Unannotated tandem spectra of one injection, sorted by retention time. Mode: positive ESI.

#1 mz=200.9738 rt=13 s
VERY STRONG (over 60%): 134.0192 | STRONG (25 to 60%): 80.9480 | MEDIUM (5 to 25%): 143.0320,90.9767,82.9451,62.9821 | WEAK (up to 5%): 164.9302,117.9878

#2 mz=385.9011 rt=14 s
VERY STRONG (over 60%): 191.0408 | STRONG (25 to 60%): 114.8933,80.9480 | MEDIUM (5 to 25%): 219.0829,200.0413,192.0443,191.0771,140.0686,134.0193,120.0033,112.8959,98.9190,96.9220,82.9451 | WEAK (up to 5%): 249.9615,177.0616,159.0508,135.9776,124.9230,122.9249

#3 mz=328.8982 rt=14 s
VERY STRONG (over 60%): 203.0532,80.9480 | STRONG (25 to 60%): 82.9450 | MEDIUM (5 to 25%): 283.0278,219.0832,162.9510,156.0422,134.0192,104.9924,96.9219,90.9767 | WEAK (up to 5%): 204.0563,191.0406,140.0687,98.9190

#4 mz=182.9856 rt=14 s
VERY STRONG (over 60%): 125.0212

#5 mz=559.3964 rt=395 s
VERY STRONG (over 60%): 559.3972 | MEDIUM (5 to 25%): 523.5399,384.2025,362.2367,361.2328,339.2509,337.2352,325.2115,289.1772,133.1015,120.1052,105.9080 | WEAK (up to 5%): 81.0700,75.9679

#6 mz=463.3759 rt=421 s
VERY STRONG (over 60%): 463.3760 | MEDIUM (5 to 25%): 91.8875 | WEAK (up to 5%): 316.3765,295.0362,263.8895,196.9455,165.1121,95.0856,93.0698,91.8900,90.9768,85.9106,75.9896

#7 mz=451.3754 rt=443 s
VERY STRONG (over 60%): 451.3759 | MEDIUM (5 to 25%): 249.1104,97.0649,95.0855,91.8875,81.0701,55.0547 | WEAK (up to 5%): 297.0809,125.0740,67.0546,54.0418

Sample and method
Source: Homo sapiens
Acquired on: Q Exactive
Study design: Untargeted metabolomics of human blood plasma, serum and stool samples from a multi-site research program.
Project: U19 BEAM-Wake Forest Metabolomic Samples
